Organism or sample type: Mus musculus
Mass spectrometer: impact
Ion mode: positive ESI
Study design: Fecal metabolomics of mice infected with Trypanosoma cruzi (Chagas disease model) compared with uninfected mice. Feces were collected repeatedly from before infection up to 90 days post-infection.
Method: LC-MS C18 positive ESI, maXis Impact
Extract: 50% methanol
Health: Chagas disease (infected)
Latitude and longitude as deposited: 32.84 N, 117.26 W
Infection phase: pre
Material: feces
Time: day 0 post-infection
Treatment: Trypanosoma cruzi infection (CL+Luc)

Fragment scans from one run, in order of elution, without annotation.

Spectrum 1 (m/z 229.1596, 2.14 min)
69.078; 10
70.074; 35
84.089; 8
86.104; 84
87.106; 5
116.077; 100
117.083; 6
159.003; 4
200.951; 6

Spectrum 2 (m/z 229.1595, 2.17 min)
69.079; 10
70.073; 28
72.089; 5
84.089; 8
86.104; 66
110.078; 8
116.077; 100
117.080; 4
130.095; 6
135.951; 4
174.992; 5
175.125; 4
185.974; 5
200.951; 6

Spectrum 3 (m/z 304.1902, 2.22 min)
72.088; 12
74.068; 16
84.088; 15
86.104; 33
100.082; 100
101.084; 9
110.068; 9
129.110; 10
132.107; 18
145.103; 30
146.086; 22
233.157; 11
245.135; 9
263.907; 19

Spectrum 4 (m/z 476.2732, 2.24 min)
72.087; 15
128.112; 10
129.109; 9
147.117; 11
173.133; 100
174.135; 8
177.092; 20
185.168; 11
201.128; 85
202.132; 15
229.123; 22
245.117; 17
246.031; 11
276.161; 11

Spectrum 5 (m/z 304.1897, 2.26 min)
72.089; 9
74.069; 15
82.074; 9
84.088; 12
86.104; 33
100.082; 100
101.079; 12
127.090; 8
130.092; 11
132.108; 22
145.103; 40
146.087; 32
233.155; 11
263.910; 20

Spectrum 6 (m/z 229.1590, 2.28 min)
69.078; 10
70.073; 37
72.089; 41
84.088; 7
86.104; 68
113.112; 5
116.077; 100
129.108; 5
130.091; 8
174.991; 7

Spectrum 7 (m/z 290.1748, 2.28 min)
72.089; 10
74.068; 27
84.051; 9
84.089; 8
86.104; 50
113.077; 9
120.087; 8
129.107; 9
130.091; 10
131.089; 28
132.107; 100
143.123; 76
159.082; 7
189.129; 39

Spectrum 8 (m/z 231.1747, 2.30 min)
69.079; 8
70.073; 34
72.089; 100
73.093; 5
84.088; 11
86.104; 79
87.107; 4
113.113; 4
116.077; 95
117.080; 5
129.106; 5
130.091; 7
141.109; 7
147.118; 4

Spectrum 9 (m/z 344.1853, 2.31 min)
84.052; 17
86.104; 39
110.078; 52
116.076; 100
136.081; 60
156.084; 15
171.082; 20
183.118; 14
196.063; 42
201.130; 23
213.093; 17
231.101; 34
296.201; 16
342.208; 36

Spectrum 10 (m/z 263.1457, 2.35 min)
84.053; 13
86.104; 28
110.077; 11
120.087; 10
130.070; 14
132.086; 30
137.065; 100
142.071; 14
144.086; 24
159.097; 27
170.065; 47
188.076; 10
234.955; 16
244.939; 9

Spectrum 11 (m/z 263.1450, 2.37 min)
84.051; 12
84.088; 14
86.103; 26
110.078; 11
129.107; 11
130.070; 16
132.086; 28
137.065; 100
142.069; 13
144.087; 35
159.098; 30
170.065; 43
234.955; 20
244.944; 14

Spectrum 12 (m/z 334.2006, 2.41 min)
74.068; 19
84.052; 18
86.104; 35
102.062; 30
112.082; 17
130.092; 100
132.107; 26
136.083; 28
155.088; 14
157.103; 20
173.096; 21
175.113; 33
187.150; 10
233.155; 21

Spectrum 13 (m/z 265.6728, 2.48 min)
84.051; 12
84.088; 26
86.104; 24
103.062; 10
107.055; 43
110.078; 30
116.077; 19
120.086; 38
130.091; 10
137.065; 100
175.122; 19
179.076; 10
197.044; 28
250.150; 15

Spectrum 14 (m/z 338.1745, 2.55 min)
72.089; 21
84.088; 14
110.077; 15
119.054; 11
120.087; 12
129.108; 15
130.091; 15
136.081; 100
147.120; 17
157.102; 11
165.060; 40
182.086; 41
193.101; 28
239.107; 21

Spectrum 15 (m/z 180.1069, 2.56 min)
91.058; 6
93.077; 7
103.061; 55
120.087; 100
121.073; 8
121.090; 9
174.990; 14
176.987; 6

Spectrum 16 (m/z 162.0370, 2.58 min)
89.045; 30
91.061; 5
106.071; 6
107.056; 13
116.056; 100
117.064; 9
119.027; 5
128.056; 6
133.058; 10
134.066; 39
144.051; 72
145.057; 15
146.065; 6
148.044; 7

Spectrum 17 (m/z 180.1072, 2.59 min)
91.060; 9
95.056; 6
103.061; 53
104.064; 6
105.050; 5
120.087; 100
121.070; 5
121.090; 9
162.060; 5
174.990; 14

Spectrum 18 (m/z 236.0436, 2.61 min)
116.055; 11
134.066; 15
144.050; 19
146.065; 5
162.060; 100
163.063; 8
192.038; 7
202.022; 6
210.049; 16
220.032; 16
228.058; 10

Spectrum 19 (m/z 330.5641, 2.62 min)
162.060; 100
163.063; 9
202.022; 5
208.065; 7
210.049; 7
220.033; 9
228.059; 6
238.043; 15
246.011; 5
254.037; 8
256.053; 15
264.022; 15
282.032; 42
300.042; 6

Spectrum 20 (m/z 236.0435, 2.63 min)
116.056; 10
134.066; 12
144.050; 18
148.043; 4
162.060; 100
163.064; 10
192.038; 5
202.023; 6
208.012; 4
210.048; 16
220.032; 10
228.059; 10

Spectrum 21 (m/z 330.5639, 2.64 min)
162.060; 100
163.063; 9
202.023; 6
208.065; 6
210.048; 8
220.033; 8
228.059; 6
238.042; 14
246.011; 5
254.037; 7
256.053; 16
264.022; 16
282.032; 40
300.042; 7

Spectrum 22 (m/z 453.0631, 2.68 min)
162.060; 22
208.066; 6
209.142; 7
220.034; 7
238.043; 11
246.013; 14
254.038; 6
256.053; 22
264.022; 36
273.029; 6
282.033; 100
283.035; 10
300.041; 16
453.065; 10

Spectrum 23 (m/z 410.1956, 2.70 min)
72.089; 20
102.062; 27
120.087; 32
129.109; 22
136.082; 77
162.060; 100
165.061; 20
166.092; 19
182.086; 48
190.055; 24
201.129; 48
208.066; 25
247.110; 26
293.116; 27

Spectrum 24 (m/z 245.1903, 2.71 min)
84.089; 6
86.104; 41
116.056; 6
134.066; 9
144.050; 19
162.060; 100
174.028; 5
192.038; 9
202.022; 9
210.048; 20
220.032; 14
228.059; 15
236.028; 8
238.043; 20

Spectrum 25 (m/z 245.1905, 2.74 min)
69.077; 9
84.088; 12
86.104; 100
120.088; 9
134.067; 8
144.051; 11
162.060; 79
192.038; 12
202.024; 8
210.048; 17
220.033; 14
228.058; 16
236.027; 10
238.043; 20

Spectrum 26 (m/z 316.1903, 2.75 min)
70.073; 22
84.088; 15
86.104; 100
110.079; 23
116.076; 54
120.087; 17
128.114; 14
129.109; 22
130.092; 21
136.081; 25
147.119; 21
162.061; 21
173.133; 82
282.033; 15

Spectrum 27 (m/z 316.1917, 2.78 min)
70.074; 17
72.089; 18
84.052; 13
84.088; 20
86.104; 100
110.077; 19
116.076; 27
120.087; 17
129.108; 21
130.092; 18
136.082; 11
162.061; 16
173.133; 73
299.105; 13

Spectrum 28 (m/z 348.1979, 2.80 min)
72.089; 97
84.088; 24
86.104; 75
110.077; 52
116.077; 22
120.087; 49
129.108; 22
136.082; 35
150.064; 33
162.061; 28
171.155; 100
216.092; 21
300.015; 40
328.010; 38

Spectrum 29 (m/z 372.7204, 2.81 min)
70.073; 31
84.087; 39
86.103; 100
110.077; 37
120.087; 73
127.092; 40
129.109; 71
130.092; 55
136.082; 43
147.120; 61
196.149; 37
197.133; 37
204.140; 47
215.144; 56

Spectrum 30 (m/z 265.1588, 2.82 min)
70.073; 6
72.089; 15
103.061; 11
116.077; 16
120.087; 100
121.090; 10
145.034; 8
166.092; 6
177.060; 9

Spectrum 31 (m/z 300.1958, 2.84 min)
70.073; 22
84.089; 28
86.104; 100
110.077; 21
116.077; 49
120.087; 23
129.109; 23
130.072; 11
130.092; 20
141.109; 13
143.123; 14
147.117; 16
157.140; 62
162.056; 10

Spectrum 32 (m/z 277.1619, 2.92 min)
70.073; 35
84.088; 10
86.104; 16
110.079; 25
118.075; 100
120.088; 41
130.092; 11
136.082; 24
147.117; 10
159.094; 10
191.038; 11
216.945; 10
234.956; 80
252.967; 22

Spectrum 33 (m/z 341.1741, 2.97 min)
86.103; 41
108.051; 99
110.077; 40
120.086; 33
122.066; 40
126.061; 71
136.082; 21
138.061; 37
156.081; 16
162.061; 23
166.057; 100
251.144; 30
297.148; 87
341.174; 51

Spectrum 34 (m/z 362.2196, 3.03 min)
85.036; 52
86.103; 90
95.092; 27
109.108; 100
110.077; 27
137.102; 49
155.113; 34
165.097; 45
183.116; 60
229.123; 47
239.133; 34
263.144; 28
316.213; 31
362.221; 70

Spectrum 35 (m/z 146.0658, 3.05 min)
91.061; 15
105.051; 8
117.064; 12
118.070; 6
119.054; 5
128.056; 100
129.054; 32
130.047; 6
132.050; 6
146.066; 43

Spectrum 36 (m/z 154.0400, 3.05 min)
95.053; 5
102.053; 13
104.055; 11
105.051; 8
116.057; 6
128.031; 5
128.055; 63
129.063; 100
130.070; 31
132.050; 52
133.057; 12
144.053; 8
145.056; 5
146.066; 62

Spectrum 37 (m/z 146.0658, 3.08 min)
91.061; 16
105.051; 9
117.064; 9
118.070; 7
119.055; 5
128.055; 100
129.055; 38
130.047; 6
132.050; 5
146.066; 43

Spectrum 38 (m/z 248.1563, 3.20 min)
84.088; 12
91.061; 7
103.061; 8
107.056; 13
112.118; 20
113.077; 13
120.064; 9
131.055; 12
155.124; 54
179.090; 8
182.078; 8
210.072; 15
225.096; 100
226.100; 14

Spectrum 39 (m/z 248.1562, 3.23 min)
84.088; 15
91.061; 10
103.061; 8
107.055; 15
112.118; 24
113.077; 12
119.056; 8
120.063; 10
131.055; 11
155.124; 62
182.077; 8
210.072; 16
225.095; 100
226.098; 15

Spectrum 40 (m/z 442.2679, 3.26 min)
86.104; 28
110.078; 11
116.077; 14
120.087; 11
136.082; 13
141.108; 13
155.123; 16
183.119; 14
186.128; 13
200.144; 100
215.144; 18
228.138; 28
229.158; 14
440.252; 12

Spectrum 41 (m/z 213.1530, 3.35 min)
79.062; 27
81.078; 8
91.061; 15
93.076; 32
95.055; 9
105.051; 5
105.078; 14
107.091; 25
133.107; 17
135.122; 100
136.127; 8
151.118; 6
159.124; 5
195.095; 5

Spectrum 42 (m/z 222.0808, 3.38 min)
107.055; 82
108.058; 4
116.055; 5
121.070; 5
134.066; 11
144.050; 16
148.045; 5
162.060; 100
163.064; 6
206.123; 18

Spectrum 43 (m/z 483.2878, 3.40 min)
86.104; 16
136.081; 43
147.119; 18
169.139; 17
185.097; 38
187.149; 19
197.133; 23
213.091; 36
246.186; 17
294.186; 26
296.128; 29
314.138; 18
442.303; 17
481.264; 100

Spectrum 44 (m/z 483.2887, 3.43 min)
70.074; 41
86.103; 42
120.088; 48
136.082; 100
147.119; 46
169.138; 35
185.097; 80
187.149; 52
197.133; 58
213.092; 60
294.186; 54
296.127; 67
442.303; 49
481.263; 65

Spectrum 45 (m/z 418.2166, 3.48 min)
86.103; 51
110.076; 16
120.086; 21
129.107; 19
130.070; 27
132.087; 30
132.108; 21
143.123; 18
159.097; 100
170.066; 41
177.107; 17
187.151; 20
235.112; 14
289.142; 17

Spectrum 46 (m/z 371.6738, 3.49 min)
70.072; 22
84.051; 15
86.104; 61
110.078; 100
120.087; 45
142.036; 11
143.124; 19
153.072; 49
170.097; 12
181.065; 13
197.134; 15
215.145; 17
217.139; 73
245.131; 28

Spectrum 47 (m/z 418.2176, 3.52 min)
70.074; 27
86.103; 100
110.077; 42
120.087; 90
129.109; 47
130.071; 29
130.091; 32
132.086; 31
132.107; 28
143.125; 46
159.097; 66
170.067; 24
187.150; 31
201.129; 29

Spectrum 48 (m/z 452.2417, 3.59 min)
86.104; 21
100.082; 29
110.078; 7
120.087; 15
143.125; 9
146.087; 100
147.091; 9
156.072; 7
166.090; 5
201.127; 7
206.122; 8
213.165; 8
259.170; 19
260.173; 6

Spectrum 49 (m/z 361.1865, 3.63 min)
86.104; 16
110.077; 11
120.087; 13
129.109; 6
136.081; 5
137.064; 4
147.119; 5
199.184; 4
289.166; 100
290.171; 8
361.186; 81

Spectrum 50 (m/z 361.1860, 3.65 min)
84.088; 10
86.104; 53
110.078; 16
120.088; 35
130.092; 8
136.082; 7
147.121; 12
149.065; 7
199.182; 8
211.150; 7
251.155; 6
289.166; 100
290.167; 9
361.186; 98

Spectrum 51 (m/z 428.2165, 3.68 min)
70.073; 21
86.104; 73
110.077; 83
120.087; 100
129.108; 24
136.082; 30
159.096; 23
173.133; 30
201.128; 26
216.128; 59
217.138; 49
245.131; 28
273.128; 27
322.193; 19

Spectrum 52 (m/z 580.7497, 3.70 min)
86.104; 30
110.078; 100
116.078; 15
120.087; 28
130.093; 13
136.082; 15
143.123; 12
154.066; 17
176.097; 36
217.137; 21
245.131; 14
263.143; 16
289.180; 20
317.175; 18

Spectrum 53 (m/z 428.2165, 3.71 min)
72.089; 18
86.103; 56
110.078; 42
120.087; 100
136.082; 37
159.097; 31
166.089; 18
173.134; 30
201.128; 19
216.127; 22
273.128; 28
406.131; 23
425.215; 18
426.252; 19

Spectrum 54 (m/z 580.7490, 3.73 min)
86.104; 32
110.078; 100
116.077; 19
120.087; 40
136.082; 19
176.097; 55
217.140; 22
245.132; 16
263.143; 27
288.068; 15
289.179; 31
317.173; 16
401.151; 18
504.160; 14

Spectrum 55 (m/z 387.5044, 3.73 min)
86.104; 23
110.079; 50
120.086; 32
121.090; 8
124.083; 12
132.088; 10
159.099; 19
180.107; 100
181.109; 14
187.091; 12
217.138; 16
257.113; 10
303.174; 9
385.221; 24

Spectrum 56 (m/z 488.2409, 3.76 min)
86.104; 25
110.078; 8
120.087; 17
122.066; 10
126.061; 13
138.061; 21
159.097; 13
166.055; 100
167.059; 10
199.186; 9
243.092; 14
243.138; 10
295.168; 14
488.243; 25

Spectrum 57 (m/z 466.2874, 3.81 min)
86.104; 68
104.059; 34
110.078; 64
120.087; 100
129.109; 38
136.083; 29
147.120; 29
156.083; 45
158.106; 44
203.126; 57
329.185; 28
359.131; 55
377.141; 81
466.288; 26

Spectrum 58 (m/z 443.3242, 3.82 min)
72.089; 25
86.104; 100
110.078; 26
120.087; 70
136.082; 69
147.050; 21
159.098; 55
169.139; 31
171.155; 39
173.133; 26
185.169; 58
197.135; 27
206.123; 49
213.162; 36

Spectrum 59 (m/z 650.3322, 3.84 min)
86.103; 20
116.077; 16
120.087; 14
159.098; 30
185.170; 21
213.163; 32
227.108; 14
247.133; 100
263.143; 42
274.143; 17
342.206; 18
360.218; 55
388.213; 30
481.243; 15

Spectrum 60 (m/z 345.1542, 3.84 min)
72.087; 6
86.103; 10
110.078; 12
120.086; 9
133.103; 6
166.092; 9
202.162; 6
273.135; 74
273.186; 6
274.139; 11
299.109; 8
309.089; 8
327.100; 7
345.154; 100

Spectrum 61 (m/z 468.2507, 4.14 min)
110.078; 24
120.087; 4
156.083; 49
285.164; 16
343.169; 19
344.176; 100
345.180; 30
346.181; 5
422.302; 5
465.205; 7
466.207; 4
466.294; 8
468.253; 9

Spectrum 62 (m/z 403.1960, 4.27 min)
120.087; 6
133.108; 6
273.169; 7
331.175; 100
332.181; 13
345.194; 12
346.193; 4
403.197; 74

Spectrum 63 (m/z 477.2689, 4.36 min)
247.089; 7
271.126; 4
333.178; 3
351.187; 15
352.191; 5
369.198; 11
370.198; 6
399.125; 4
405.248; 71
406.251; 17
433.162; 3
451.169; 6
462.269; 3
477.269; 100

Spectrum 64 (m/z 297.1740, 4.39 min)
107.056; 14
110.067; 15
124.082; 93
125.087; 20
126.096; 20
136.081; 21
164.076; 34
211.126; 46
212.136; 25
225.146; 28
270.140; 17
271.146; 28
283.153; 18
285.163; 100

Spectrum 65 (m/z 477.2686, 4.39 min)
110.076; 5
145.108; 6
247.089; 7
333.178; 6
351.186; 19
352.189; 7
369.201; 14
370.200; 8
399.129; 6
405.248; 73
406.250; 19
433.160; 6
451.169; 9
477.269; 100

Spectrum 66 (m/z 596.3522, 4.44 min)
337.256; 5
343.169; 48
344.175; 100
345.179; 34
346.182; 5
462.270; 10
468.251; 20
469.258; 19
470.266; 16
593.334; 31
594.338; 18

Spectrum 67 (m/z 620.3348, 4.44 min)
148.009; 67
206.122; 91
277.195; 69
373.179; 62
395.258; 49
454.272; 77
466.237; 100
467.242; 56
468.249; 33
472.282; 60
484.252; 70
502.261; 77
520.271; 93
591.318; 34

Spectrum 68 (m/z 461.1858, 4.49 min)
137.064; 10
286.185; 6
304.193; 12
314.108; 6
323.099; 8
364.143; 13
372.154; 9
372.653; 21
373.150; 17
384.157; 8
393.163; 12
438.675; 6
459.288; 6
461.187; 100

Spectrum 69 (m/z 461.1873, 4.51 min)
120.088; 8
137.066; 21
152.062; 11
250.146; 7
304.193; 20
337.109; 8
364.142; 17
372.155; 8
373.147; 12
393.161; 10
438.677; 9
459.244; 12
459.283; 10
461.186; 100

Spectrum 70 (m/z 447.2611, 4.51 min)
110.078; 7
124.082; 13
134.034; 6
137.065; 12
140.114; 8
156.082; 8
159.125; 7
293.217; 6
351.187; 8
369.199; 6
375.238; 96
376.243; 18
445.260; 13
447.260; 100

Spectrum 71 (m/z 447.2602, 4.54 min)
110.078; 6
124.081; 8
137.065; 5
140.113; 8
253.196; 4
351.189; 5
369.198; 5
375.239; 100
376.242; 21
377.242; 4
445.256; 7
447.261; 90

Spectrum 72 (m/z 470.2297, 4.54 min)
156.083; 6
345.148; 100
346.151; 21
351.186; 5
468.308; 11

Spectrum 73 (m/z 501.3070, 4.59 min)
86.104; 12
98.103; 30
116.077; 22
126.028; 12
132.086; 17
134.103; 18
217.175; 59
218.178; 15
229.160; 12
245.169; 100
246.171; 17
273.164; 53
337.255; 12
462.268; 13

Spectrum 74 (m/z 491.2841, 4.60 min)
86.105; 3
120.088; 5
233.169; 7
247.089; 3
261.165; 5
349.171; 3
351.188; 10
369.196; 13
387.207; 4
419.264; 71
420.267; 16
421.271; 3
489.322; 9
491.284; 100

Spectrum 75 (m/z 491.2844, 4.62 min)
120.087; 5
145.106; 3
233.168; 6
247.091; 4
351.188; 7
367.133; 6
368.142; 3
369.198; 10
387.208; 4
419.263; 66
420.267; 16
489.321; 9
491.284; 100

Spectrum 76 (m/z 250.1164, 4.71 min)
134.052; 37
152.062; 4
165.028; 15
182.054; 100
183.055; 4
194.054; 5

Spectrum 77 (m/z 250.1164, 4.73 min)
134.052; 40
152.063; 5
165.028; 20
167.030; 7
182.054; 100
183.057; 6
194.056; 6

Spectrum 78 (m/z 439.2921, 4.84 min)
103.082; 12
123.050; 15
131.076; 43
137.066; 100
138.069; 8
145.108; 8
247.127; 8
250.148; 8
267.174; 8
277.186; 10
308.072; 37
351.087; 26
382.323; 8
422.165; 9

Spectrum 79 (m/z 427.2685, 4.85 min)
121.109; 5
133.108; 5
137.066; 11
145.107; 5
147.122; 4
159.123; 5
173.139; 5
308.073; 6
353.252; 16
355.268; 5
371.261; 8
373.282; 5
425.250; 6
427.268; 100

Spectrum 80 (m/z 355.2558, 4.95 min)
95.093; 30
105.077; 21
119.091; 21
133.106; 43
135.121; 27
145.106; 28
147.123; 34
157.107; 31
159.123; 55
161.137; 26
200.203; 41
213.168; 31
353.238; 22
355.259; 100

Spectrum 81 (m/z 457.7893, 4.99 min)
145.108; 11
147.122; 11
159.121; 15
355.265; 28
356.267; 7
387.234; 7
389.253; 100
390.260; 8
409.176; 8
429.234; 14
431.268; 14
445.200; 9
447.240; 25
455.244; 8

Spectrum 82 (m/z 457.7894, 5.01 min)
147.124; 13
159.121; 20
161.139; 16
351.183; 10
355.267; 42
356.268; 11
389.254; 100
390.258; 16
409.186; 12
431.269; 18
445.208; 12
447.243; 30
448.247; 9
455.232; 9

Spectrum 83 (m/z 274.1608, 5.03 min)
95.092; 35
105.076; 23
119.091; 26
133.107; 32
135.123; 23
145.106; 32
157.106; 27
159.122; 31
203.063; 25
206.119; 50
215.123; 87
218.129; 22
224.128; 100
233.135; 30

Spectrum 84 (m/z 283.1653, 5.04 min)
95.092; 12
105.076; 15
131.092; 13
133.107; 14
145.107; 13
159.122; 25
187.111; 16
200.119; 17
206.119; 46
215.124; 66
224.129; 100
233.135; 29
269.111; 15
271.126; 14

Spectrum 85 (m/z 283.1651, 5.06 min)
105.076; 16
133.107; 13
145.108; 18
159.122; 18
161.139; 13
187.110; 18
196.115; 16
197.116; 14
200.120; 19
206.120; 47
215.125; 67
224.129; 100
233.134; 27
271.126; 21

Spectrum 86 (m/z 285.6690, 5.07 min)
95.093; 13
105.076; 12
159.123; 20
187.111; 15
196.114; 12
197.114; 12
200.119; 21
203.063; 11
206.119; 39
215.124; 69
224.130; 100
233.134; 35
269.109; 10
271.125; 12

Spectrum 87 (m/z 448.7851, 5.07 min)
135.122; 13
147.123; 18
159.123; 24
161.138; 16
355.268; 71
356.272; 15
411.224; 22
427.216; 18
429.233; 49
430.240; 15
445.226; 37
446.234; 17
446.401; 16
447.245; 100

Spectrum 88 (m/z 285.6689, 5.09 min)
95.093; 14
105.076; 22
145.107; 16
159.122; 23
161.139; 14
197.111; 14
200.119; 16
206.119; 44
215.125; 63
223.121; 37
224.129; 100
232.128; 14
233.135; 35
271.125; 14

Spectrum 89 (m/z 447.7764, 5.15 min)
124.081; 21
138.098; 20
140.113; 20
145.108; 21
147.123; 24
159.123; 41
161.139; 23
353.251; 23
355.266; 81
427.219; 25
429.233; 55
445.229; 100
446.233; 28
446.268; 24

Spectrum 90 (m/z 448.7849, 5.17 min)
124.083; 21
140.112; 12
147.123; 9
159.122; 15
161.138; 11
195.143; 10
337.256; 8
355.266; 38
356.271; 11
429.234; 31
445.229; 34
446.233; 10
446.272; 14
447.243; 100

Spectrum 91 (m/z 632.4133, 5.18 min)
159.122; 13
337.255; 17
355.266; 100
356.269; 24
373.276; 30
429.233; 17
445.230; 17
447.243; 52
448.248; 15
463.238; 20
465.253; 30
481.249; 15
536.236; 12
632.414; 97
